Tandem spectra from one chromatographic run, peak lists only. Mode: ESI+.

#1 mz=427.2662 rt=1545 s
mz        height
332.1287  1516
256.1547  2866
255.1664  5552
248.0497  4634
240.1169  1748
240.0648  5962
235.0366  1713
227.0726  2637
205.0847  2532
189.0602  1990
186.9407  4956
168.0766  3003
167.0708  8423
154.0637  2729
152.9341  2656
152.0551  2333
151.0480  4661
143.0681  2502
142.0701  3584
141.0614  1614
131.0685  3027
130.0639  10000
129.0726  6201
128.0676  3796
122.0970  3699
117.0595  9541
107.0795  4822
103.0527  8906

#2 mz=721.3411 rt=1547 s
mz        height
600.3275  2114
338.2007  2556
337.1911  6523
323.1675  7505
322.1571  2467
321.1530  2302
287.1420  8013
285.1339  3337
274.1155  2673
268.0734  3142
254.1221  3096
237.1500  2715
223.1365  9233
209.1111  2830
208.1071  3306
198.0747  2289
194.0919  5088
183.1187  2321
180.1005  5820
176.0325  2778
175.0858  2273
168.0643  2664
151.0881  3870
146.0935  2471
144.0773  4399
137.0590  2467
130.0659  3020
122.0959  10000

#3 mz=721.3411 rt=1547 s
mz        height
411.2081  1074
380.1043  959
340.1088  1479
318.1273  2198
248.0831  984
246.1258  1736
232.1226  1858
224.0375  1278
221.1362  1542
213.1008  1862
197.0701  1288
194.0948  1362
186.0388  908
178.0925  962
169.0756  1475
168.0657  2174
166.0796  2479
157.0852  3137
150.0829  993
150.0504  1271
149.0993  1099
148.1102  1378
146.0932  1125
143.0688  887
130.0631  2074
123.0953  1899
122.0966  10000
102.0479  1071

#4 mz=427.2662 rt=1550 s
mz        height
311.0797  4167
269.0750  1602
268.0812  8398
245.1547  1814
245.1181  6401
232.9174  2639
216.9941  1979
216.0776  3962
210.9758  2839
210.9253  1887
209.1069  3977
207.1080  4958
204.0627  4158
200.1322  2179
195.0882  2429
191.0688  3464
184.0393  4451
180.0766  9351
178.0829  5229
177.0665  3716
164.0665  2954
157.1795  1466
156.0978  1771
156.0731  2452
154.0630  7236
129.1093  3044
129.0715  10000
117.0569  5278

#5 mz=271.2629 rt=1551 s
mz        height
261.1136  1334
253.0889  1797
243.0865  3638
242.8398  1093
242.2196  1067
242.1753  735
242.0820  5430
240.0797  7085
230.0926  4177
229.0132  657
228.9618  1382
226.1569  768
226.0758  2603
204.0820  1829
192.0787  1748
189.0659  2981
186.9688  1874
186.9267  6338
178.1025  2035
155.0046  1427
152.0660  3704
144.0826  7158
143.1550  759
143.0673  10000
132.9296  979
132.8975  6187
128.1163  755
128.0457  5610

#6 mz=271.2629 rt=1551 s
mz        height
269.0986  1394
244.1269  2583
244.0931  7119
244.0027  2971
243.0907  3481
241.0981  1113
228.0963  10000
216.0675  7393
204.0928  2673
200.1274  1169
200.0581  6875
175.9670  2130
142.1520  1276
140.1529  1572
139.0527  2971
129.0646  2578
121.0089  1327
117.0869  1270
117.0557  2854
116.9505  1736
116.9052  5723
115.1059  1420
115.0517  9429
106.0644  6934
102.0767  1414
102.0455  2722

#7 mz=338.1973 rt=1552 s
mz        height
309.1100  2134
264.0850  921
250.1292  1218
233.9268  1383
233.1048  812
231.1011  775
222.1264  1538
205.0863  766
204.0795  1451
192.0721  1525
182.1121  1001
180.0917  2888
170.0975  798
162.0510  934
158.0952  933
157.0870  1427
156.0814  3157
144.0795  2312
135.0989  1564
131.0708  1580
130.0643  820
129.0676  1772
128.0561  872
123.0996  2632
122.0950  10000
120.0782  2262
118.0615  887
106.0666  775

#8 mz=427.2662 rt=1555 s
mz        height
427.2630  4600
409.2509  2310
405.1917  3101
395.2685  4644
391.9027  1938
317.1210  3447
286.0754  2434
281.1523  3931
262.1235  1794
252.0966  9883
238.0944  4280
206.0970  4258
195.0590  2791
187.1420  6294
182.0790  3496
182.0353  2737
179.0686  10000
178.0890  2305
177.0656  1759
171.0892  7705
167.0668  3748
158.0612  3018
152.0555  3699
148.0706  2241
147.0778  4529
130.0564  3794
117.0505  4236
109.0937  2861

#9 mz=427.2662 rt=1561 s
mz        height
335.1645  1982
334.1425  2499
289.1019  3267
289.0656  3015
272.1685  2024
267.0941  4478
262.1210  5776
260.1079  2832
248.1118  2393
247.8282  1625
235.9704  2198
234.0945  1451
231.1034  1385
217.0709  2532
210.0570  6958
205.0872  4314
204.0817  1627
194.1001  6895
193.0465  5503
192.0781  1409
169.0767  3765
169.0537  5991
150.0854  2050
146.1496  2192
144.0773  10000
132.0792  4229
125.0695  1182
107.0596  3501

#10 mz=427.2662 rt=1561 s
mz        height
409.1520  1155
369.9655  1138
352.6960  3730
330.1459  2059
314.0200  1591
290.0565  6846
285.1356  5107
260.1661  2205
260.1261  4668
256.1045  1549
248.9271  3093
234.0818  4429
228.0743  1252
223.1220  3604
222.1933  1235
204.0766  10000
192.7788  1549
192.0790  2333
188.0658  1384
181.0736  1566
168.0639  1647
167.0699  3474
158.0588  3298
148.0281  1771
144.0880  2588
134.8460  2817
122.0562  1982
117.0582  1635

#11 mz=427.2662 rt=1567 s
mz        height
371.0210  8418
335.1408  2515
329.0040  6885
284.0858  2896
277.1014  5146
264.1298  10000
251.0330  4583
246.1800  2686
230.0931  6006
218.0880  4314
208.2317  2278
207.0995  4639
206.0896  5166
205.0794  3948
201.0522  2585
196.0976  5146
190.1315  2274
190.0898  8213
184.0945  2793
181.0796  3042
180.0816  4617
167.0889  5415
165.0729  5542
161.0834  4067
152.1481  6709
144.0806  3115
130.0585  9771
110.0590  3477

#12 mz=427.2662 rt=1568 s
mz        height
334.1208  2412
258.1104  1678
255.2205  2201
240.0501  1302
234.0972  1782
230.0981  3674
228.0768  3059
204.0862  8286
202.0692  2722
198.2080  1584
197.0848  5605
192.0832  3970
191.0664  4106
189.0644  2930
187.1068  1389
187.0570  1665
180.0569  2603
179.1617  1595
179.0776  2377
168.0749  7588
165.0598  2296
143.0779  10000
142.0788  3716
130.0633  1606
129.0523  2191
128.0820  1326
128.0481  3765
127.0516  3765

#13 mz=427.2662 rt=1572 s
mz        height
425.1435  1946
417.7564  1964
269.1069  2438
258.0876  4624
213.0523  9634
208.0865  2023
206.0863  6782
196.0910  3945
194.0564  7515
191.0715  4993
180.0708  5107
178.0853  3921
165.0604  2155
156.0658  2644
154.1215  2059
154.0655  9810
154.0374  4038
140.0454  1904
130.0685  1897
129.0610  4832
128.0583  10000
116.0479  2651
115.0882  2058
115.0604  3894
107.0772  6367
105.0489  1860
105.0292  2220
103.0533  2534

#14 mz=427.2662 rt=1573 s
mz        height
308.1118  2905
278.1096  1221
263.0786  1533
253.0685  2300
243.1044  3770
223.8954  2659
217.1197  1351
217.0923  1649
216.0683  3250
204.0808  10000
195.0987  1282
188.0497  3735
180.0804  4307
178.0893  2847
167.0659  4893
166.0690  1649
165.0652  1337
155.0578  1870
154.0636  3357
144.0652  6216
131.0686  1213
128.0850  1357
128.0585  3694
118.0634  1678
117.0533  1284
115.0581  2820
109.0817  2023
109.0529  5986

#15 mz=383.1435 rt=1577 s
mz        height
299.1431  2688
278.1015  2656
246.1291  2725
245.1133  2605
240.0558  2786
236.1105  3789
235.1098  5405
232.1069  3005
220.0699  4778
217.0866  2686
208.0904  2693
206.0902  6113
204.0804  4563
196.0941  5098
181.0926  3459
180.0821  4685
178.0624  3618
170.0633  2646
168.0662  6362
167.0721  3250
165.0732  10000
154.0696  4065
136.0700  4546
131.0678  2971
130.0649  7920
128.0620  2688
110.0564  4944
108.0488  5044

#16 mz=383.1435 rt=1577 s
mz        height
237.1087  3416
237.0735  3652
230.0932  4167
223.0437  3982
222.0316  6226
219.0913  4729
216.0749  7173
214.0293  3452
210.0341  6016
205.0834  4500
192.0743  5322
191.0667  5107
184.0173  5464
180.0814  10000
179.0672  3901
168.0824  8755
167.0717  8589
155.0678  7212
154.0628  4978
146.0482  3428
140.0445  3730
136.0820  3430
119.0729  3684
117.0573  5205
111.0199  4446
107.0746  4504
105.0708  3787
104.0506  4187

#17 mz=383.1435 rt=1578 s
mz        height
247.0509  2534
222.0358  3613
219.0948  2383
205.0817  5576
204.0739  3755
193.0800  3389
192.0789  4873
191.0737  10000
190.0620  3457
182.0841  4153
180.0780  2717
176.0527  2421
170.0858  4307
168.0809  6655
167.0709  4314
166.0669  8120
164.0692  2769
155.0711  4072
153.0584  2544
152.0607  6748
151.0553  4043
129.0456  2620
127.0506  2629
115.0517  3027
110.0943  3364
110.0572  7339
108.0400  4204
102.0446  2659

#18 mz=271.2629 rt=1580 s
mz        height
256.1310  1439
256.0962  3152
246.1522  1403
246.1138  3828
244.0955  3713
232.0946  1019
230.1568  1321
230.0969  3250
229.0827  2474
217.0864  2639
216.0757  9375
214.0327  1021
205.2451  1498
203.0788  2043
199.0233  3560
187.9424  1093
187.1611  4646
185.9353  10000
179.1610  1433
179.0636  2903
166.0582  4873
157.1263  1532
157.0956  2228
148.9071  1031
143.0791  1321
130.0538  9736
120.0764  3044
118.0596  2006

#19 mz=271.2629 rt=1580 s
mz        height
260.0885  1290
257.7726  3794
256.1508  1510
256.0895  2091
253.0702  3982
241.0765  6499
231.0958  2114
230.0932  9517
228.0812  5054
225.9875  4451
217.0958  10000
204.1279  1223
204.0774  7749
202.0705  4141
189.0640  5166
176.1101  1411
176.0689  4851
166.0605  3979
164.1535  1626
157.0690  4314
144.0812  1185
144.0410  2212
142.9219  4636
141.9402  1996
141.9110  4426
141.0529  4902
127.0542  3440
101.0465  1841

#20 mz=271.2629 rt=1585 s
mz        height
260.1260  3311
258.1847  914
258.1129  5879
232.1113  10000
232.0699  1931
231.1110  1166
217.0888  3723
216.0772  6143
191.0699  3694
181.0844  1882
179.0639  2554
177.1261  2622
158.8604  3486
154.1489  1153
154.0819  8242
146.8289  2361
117.0888  7529
107.0500  5879

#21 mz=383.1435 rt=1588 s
mz        height
238.0545  4741
223.0403  2822
222.0202  3003
217.0842  3130
205.0842  10000
204.0775  4241
203.0689  5190
202.0702  2688
192.0854  4150
191.0690  6206
190.0652  3342
183.0936  2666
182.0665  5195
181.0802  4956
180.0794  3635
167.0671  3196
166.0625  4685
156.0765  3877
154.0642  4382
150.0544  4465
142.0659  2786
128.0507  7671
122.0559  5845
121.0055  2974
120.0787  2866
117.0594  3096
116.0562  2798
106.0618  5020

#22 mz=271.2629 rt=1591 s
mz        height
232.0482  2474
226.0841  1619
226.0574  3420
224.0775  863
221.0254  2479
215.7959  863
214.0668  3625
212.7773  760
205.0735  3040
190.1948  856
190.0663  10000
189.1651  803
189.0616  7271
188.0512  1116
187.0536  2759
179.0727  1361
172.1346  803
161.9570  1617
154.9146  950
153.1709  1098
142.9241  1306
116.9729  1051
116.9271  3550

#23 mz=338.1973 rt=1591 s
mz        height
294.2181  1335
286.1067  1042
285.1351  1788
261.1053  1191
223.1219  1176
222.1254  1315
219.1041  1227
217.0790  1143
214.0708  1801
209.1158  1755
208.0917  3430
195.0923  1281
192.0898  2130
181.0850  1124
177.0722  1288
167.0756  1691
166.0669  3347
152.0665  2095
144.0777  4153
130.0593  1923
129.0611  1333
123.0972  1881
122.0932  10000
120.0765  2205
114.0455  1205
108.0750  1092
107.0834  1367
106.0614  1426

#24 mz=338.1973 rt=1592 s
mz        height
249.0512  1880
217.0866  3396
205.0791  1648
204.0768  2112
202.0671  5757
193.0751  2050
192.0723  2568
191.0685  3433
183.0799  1362
178.0629  1564
177.0577  2134
167.0710  4746
165.0690  2825
151.0645  2412
140.0527  2551
134.0551  2443
133.0477  2537
132.0775  2417
129.0636  10000
128.0606  3037
127.0527  3455
122.0935  3264
120.0766  2825
118.0244  2031
117.0579  1704
116.0471  1498
115.0525  3867
107.0716  2998

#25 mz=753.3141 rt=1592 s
mz        height
711.3588  2881
696.3267  1631
591.2504  2544
484.1836  1848
351.1615  1807
337.1859  3350
335.0762  2076
333.1591  3840
321.1389  1632
315.1010  1667
309.1420  3125
308.1364  2087
306.1611  2314
294.1364  2490
290.0467  2190
280.1280  2158
279.1775  3042
261.1349  2184
241.0580  3831
222.1239  1814
208.1178  1677
206.1035  3340
195.1139  2355
189.0380  1632
169.0978  2374
166.1158  5630
166.0851  10000
122.0965  2329

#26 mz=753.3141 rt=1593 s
mz        height
481.2567  4067
325.1407  10000
321.1566  4775
305.1518  4524
278.1599  6597
274.1151  8599
263.1487  5347
248.1423  6069
246.1225  3623
245.0984  9399
239.1079  3528
218.0816  4116
204.0714  3682
199.0386  3518
180.1078  7119
169.0475  3750
168.0945  7100
156.0772  4829
153.1102  3506
150.0860  4153
145.0826  6147
143.0843  7515
133.0776  4980
131.0728  7661
123.1057  4412
122.0937  9365
120.0757  5674
115.0557  3965

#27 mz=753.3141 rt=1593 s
mz        height
359.1386  3005
341.1005  2313
281.0571  2656
274.1001  4219
270.1187  3157
247.1156  2255
246.1256  4065
233.1103  2388
232.1175  3018
232.0688  4097
224.0461  3987
222.1293  2539
204.0950  2627
194.0868  9380
192.1038  3645
180.0894  10000
179.0633  4700
158.0875  3040
157.0811  5034
156.0733  4814
150.0914  2249
137.0910  5391
132.0445  8330
129.0653  4927
128.0452  3674
122.0934  3835
105.0665  3999
103.0557  4897

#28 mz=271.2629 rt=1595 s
mz        height
261.1426  4082
257.2293  3162
257.0990  5376
256.0866  1743
255.0812  3469
244.0847  2314
231.7934  2448
230.1313  1871
230.0935  5664
228.0828  4128
207.9165  2529
201.0001  2915
198.9679  2729
193.0775  1462
186.9300  2866
173.9833  2166
170.9547  2192
167.0626  5122
132.9019  3003
130.0662  10000
127.0560  3711
119.0477  2952
117.0515  3696
116.9280  4441
116.0559  7505
115.0486  3569
109.0990  1824
103.0746  4253

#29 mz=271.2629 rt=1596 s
mz        height
254.0910  3533
251.2871  1967
240.0339  1064
229.0966  1990
228.0857  4097
217.0882  2413
216.0768  4348
215.0685  4001
213.9479  2590
204.0869  10000
202.1394  1298
202.0769  8794
191.0662  1737
189.0615  1440
169.1043  2964
169.0843  3054
166.0918  1125
166.0612  2871
165.0508  1348
141.0726  1118
141.0380  4771
129.0468  1925
127.0441  7192
126.9635  2781
116.0438  7715
116.0095  1154
108.0776  1337
102.0449  2197

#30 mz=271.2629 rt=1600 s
mz        height
258.0855  7129
257.0207  5195
255.2856  1935
244.1274  1844
244.0945  3411
242.1528  3083
242.0984  2002
241.0825  4055
226.0770  2465
218.8317  1653
217.0861  10000
213.0637  2252
212.9394  2754
204.0780  4182
200.0841  2443
196.1053  4185
184.9409  1649
180.0879  4966
179.0781  2671
166.1141  2457
166.0715  6821
146.1015  3667
145.0846  2432
144.0847  6836
132.0866  4692
130.0622  6792
117.0818  3979
107.0844  4377

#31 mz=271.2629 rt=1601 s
mz        height
256.1013  1417
254.0757  1912
241.0959  2173
240.1421  1305
240.0712  1685
232.0925  6475
231.8768  1093
231.1277  1438
230.0874  1364
229.0760  3103
227.0752  4900
216.0776  8315
215.0785  2515
203.0836  2617
202.0847  2344
185.9218  4238
167.0688  1803
142.1306  1293
142.1035  1725
142.0674  5850
133.0807  1077
133.0524  1667
127.0509  1260
117.0701  4841
116.9328  4126
104.0566  1704
103.1113  1180
103.0515  10000

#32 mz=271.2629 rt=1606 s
mz        height
258.1666  2683
258.0916  1792
257.1160  4622
256.0879  2793
248.1190  1306
244.1350  857
244.1042  983
243.2932  1372
243.0999  2430
242.7264  1642
240.0792  1937
230.0998  1278
218.0697  1774
215.7968  1510
201.0665  1307
180.0801  3870
168.0616  4031
158.0833  3369
144.0786  10000
143.9503  1643
136.1105  1004
135.1550  784
129.0688  1567
127.0563  1641
116.0569  4922
115.0523  1920
103.1065  872
103.0745  2070

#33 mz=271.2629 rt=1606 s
mz        height
263.2914  1410
261.7797  1907
254.1158  7305
242.0960  3123
226.2805  1058
226.1808  1305
226.1225  4990
219.0982  2783
217.1028  2317
217.0642  1768
204.0679  2319
192.0825  925
188.0862  2496
170.0647  3237
168.8027  1946
165.0714  2632
163.0507  10000
157.8391  1111
157.8142  2463
148.9809  3003
124.0720  2340
117.0878  3091
116.9852  1220
116.9260  3010
115.0717  6855
115.0464  2241
114.0102  982
113.9836  3909

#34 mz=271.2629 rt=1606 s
mz        height
254.2381  942
254.0888  8037
247.1311  955
230.8820  775
214.1011  10000
200.0952  1122
200.0537  1432
195.0824  1127
191.8269  2869
191.0799  4761
188.1577  884
180.0771  3022
165.0563  3508
152.2010  884
142.0817  787
142.0606  2869
141.9162  2109
134.9446  2041
134.9054  3667
132.9129  1543
121.0084  5645
115.0523  3220

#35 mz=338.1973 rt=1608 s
mz        height
306.0903  1617
268.0743  1819
259.0913  2108
255.0929  1875
230.0969  1365
217.0868  1371
196.0925  1823
191.0668  10000
189.0674  4734
180.0765  3894
179.0704  4961
169.0806  2172
167.0724  6016
165.0648  2808
155.0704  2507
144.0791  6172
142.0660  2180
140.0420  2296
132.0748  2788
130.0586  3167
128.0566  1802
120.0763  8687
117.0552  8750
116.0395  1870
115.0525  6475
107.0710  2010
106.0636  2637
103.0549  5186

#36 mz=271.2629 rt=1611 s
mz        height
254.1147  5420
253.3180  1840
253.2354  1522
253.0901  6191
233.0403  2179
227.0699  6465
214.0612  1631
213.8564  5781
204.0117  2279
202.1334  2133
202.0802  7710
202.0017  1896
201.0635  6304
192.0616  1826
181.1266  2527
181.0835  3882
158.0917  3052
142.9210  5020
130.0596  3179
118.0698  4265
107.0747  1714
102.0406  1676
100.9353  10000

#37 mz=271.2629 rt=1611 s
mz        height
254.0912  1669
237.1230  1157
231.0816  3162
212.0426  945
204.9090  1621
202.0728  2673
201.0704  1257
151.1653  899
151.0601  1914
131.0619  2080
103.1182  732
103.0515  10000

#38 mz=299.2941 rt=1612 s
mz        height
286.1807  950
286.1048  5161
272.7533  712
268.0724  2688
262.0673  2617
246.0279  729
243.0817  1091
239.9495  1469
216.8791  1602
216.1060  880
216.0420  4683
212.9385  3164
211.9329  1990
200.1106  2296
198.0906  4587
197.0891  4587
181.8828  2075
174.9874  771
150.1086  975
150.0796  1809
150.0485  5942
144.0706  7788
142.9399  2230
123.0851  959
123.0339  5781
105.0301  10000
101.0906  1171
101.0394  8130

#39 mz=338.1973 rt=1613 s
mz        height
230.0852  3389
218.8645  4246
218.0975  3271
217.0846  5752
216.0760  7373
207.0917  2832
205.0801  10000
204.0676  6621
203.0677  4431
193.0809  8501
192.0777  2610
186.0383  3154
180.0862  2925
179.0717  2404
144.0786  2484
137.0012  3025
131.0667  6694
130.0654  2979
123.0726  3208
122.0912  4878
120.0787  4316
118.0388  3540
117.0567  3750
116.0473  5649
115.0526  6851
108.0735  3906
106.0612  3879
101.0370  4553

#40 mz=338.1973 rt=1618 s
mz        height
274.1285  1189
266.1105  2290
248.1297  1102
241.0828  2102
231.1089  1639
229.0972  1729
223.1317  1759
223.0801  1116
222.1216  1464
217.0826  1632
209.1047  1562
205.0890  2297
204.0777  4822
192.0715  3188
191.0715  2202
189.1051  1953
180.0952  1009
178.0759  4480
169.0746  1500
168.0640  1245
167.0668  1053
165.0796  1365
162.0535  1531
129.0706  2688
122.0946  10000
120.0774  6133
118.0620  1866
108.0800  1443

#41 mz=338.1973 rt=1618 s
mz        height
238.0798  4629
234.1230  2356
230.0984  4355
218.0884  2266
217.0821  7461
208.0425  3755
205.0851  5547
204.0723  7300
203.0779  2136
196.0769  3657
191.0684  10000
182.0821  2878
180.0620  3540
170.0537  4080
165.0725  3936
154.0618  5977
146.0940  2332
145.0862  2334
144.0705  6348
143.0666  2800
131.0633  6431
130.0643  8555
129.0516  4119
122.0968  3037
120.0852  2181
117.0562  9194
108.0790  3513
107.0665  3032

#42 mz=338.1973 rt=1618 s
mz        height
240.0743  2551
234.0389  2979
230.0841  3862
218.0848  5503
215.0663  1680
207.0978  2418
206.0952  2654
204.0760  9951
203.0743  2754
196.9701  2247
196.0081  2249
194.0913  5195
192.0706  2461
178.0778  1669
167.0722  2496
164.0516  5918
154.0667  10000
153.0614  4487
142.0635  2465
140.0484  3667
132.0653  2432
130.0633  1898
128.0580  3145
123.1024  3306
122.0897  2688
115.0520  8838
113.0326  2252
107.0717  7378

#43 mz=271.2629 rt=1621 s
mz        height
269.1051  1075
254.1381  707
254.0998  1558
244.1189  1521
243.1016  1385
220.0740  1230
217.0883  2384
216.1277  1340
216.0807  4585
213.1074  1744
201.0007  1871
186.9262  803
180.0800  3716
158.9707  1554
142.9235  937
142.0623  1368
131.1043  1636
118.0955  4692
117.0829  10000
116.0479  2308
103.0779  980

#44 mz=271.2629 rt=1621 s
mz        height
243.1315  1343
243.0913  2445
241.0792  2661
238.9159  739
190.1337  1002
189.0706  2932
187.0451  922
177.1297  1002
177.0567  5552
163.9456  739
146.8533  729
132.8979  10000
130.0730  3794
127.0539  2354
126.9364  2466
126.0878  1023
126.0479  4211
117.9709  923
117.9299  2781
101.0475  1842

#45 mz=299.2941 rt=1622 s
mz        height
260.2042  1166
260.1598  1674
260.0966  6763
256.9445  2090
231.2197  771
231.0857  10000
230.1317  2517
230.0979  5054
217.1198  840
212.9768  2969
212.9464  4612
211.9515  2627
210.9406  753
193.0877  1812
192.0602  5879
187.9969  1824
171.1151  9209
164.8592  1049
154.0644  845
149.8501  1381
132.0449  2515
131.0632  2260
109.1144  1672
109.0813  5972

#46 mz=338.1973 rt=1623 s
mz        height
280.1056  1516
261.0934  1372
250.0819  3403
247.0834  1477
241.0682  1393
229.0833  1846
217.0811  2925
205.0854  3711
194.0556  1310
191.0780  1957
190.0761  1611
181.0777  1974
169.8565  10000
168.0797  2219
167.0779  2380
166.0613  3726
164.0638  2781
158.0573  1794
144.0743  2366
136.1066  2140
135.0622  2490
130.0683  2869
129.0692  4692
128.0439  1997
123.0954  2324
122.0931  5679
117.0531  1288
115.9593  1631

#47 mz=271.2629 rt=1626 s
mz        height
262.9874  2546
259.8917  6958
256.0938  3782
244.8180  2338
235.2549  3906
230.0809  4775
228.0740  9414
218.0805  2964
212.0139  2383
202.9856  6665
202.8522  6406
148.0298  4780
146.1775  2379
146.1090  2385
146.0865  5308
144.9406  5308
134.0039  3884
129.0584  10000
119.0823  7036
117.0882  3726
115.0499  8623
104.0739  6543
103.8782  2766

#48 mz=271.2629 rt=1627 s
mz        height
234.0526  1605
229.0754  2212
226.0772  3079
202.1389  756
202.0655  8545
201.0443  1052
192.0548  3645
189.0676  1342
188.0847  2208
188.0412  10000
187.0500  5059
181.0875  851
178.9319  754
164.0441  3228
160.1588  757
129.9836  2566
117.1367  759
117.0857  1183
117.0515  5444
112.8423  758
108.0221  1428

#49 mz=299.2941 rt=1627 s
mz        height
295.2798  1453
281.0926  2607
273.1635  829
273.1065  2661
264.9687  923
243.0909  2856
228.1549  1007
228.0749  2690
218.1831  1122
214.9704  2915
212.9225  5259
205.0659  1123
203.1001  1147
191.1663  1122
191.0794  10000
157.0959  2756
148.0730  1641
146.8207  2520
145.0129  1084
144.0857  4683
115.8745  862
105.0812  982

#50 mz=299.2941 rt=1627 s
mz        height
285.1010  4836
280.9893  769
280.1109  754
278.7631  1410
249.2732  4885
245.1995  940
245.1096  3679
232.0936  5591
189.0620  2800
161.0921  1847
140.0501  1194
130.0936  1506
130.0639  2759
128.0464  10000
127.1260  864
122.0317  5762

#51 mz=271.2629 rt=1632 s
mz        height
239.0967  884
228.1436  957
228.0987  5400
227.0644  1065
218.1548  1000
216.0730  7939
211.0531  4202
197.9265  1167
176.1105  1305
176.0594  8101
165.0225  1626
157.9278  2646
156.1175  966
156.0896  2096
132.9032  1935
128.9086  1816
125.0508  919
117.0510  8857
115.0517  10000
106.0674  3181

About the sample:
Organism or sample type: Mostuea brunonis
Acquired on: Agilent 6530 QTOF
Preparation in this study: Stem alkaloid extract analysed on an Agilent 6530 QTOF.
Study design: Alkaloid extract of Mostuea brunonis stems was profiled by LC-MS to characterize its alkaloids, including sarpagane-type.
Run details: extract: alkaloid extract; method: Agilent 6530 QTOF; material: stem
Data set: Mostuea brunonis stem alkaloid extract
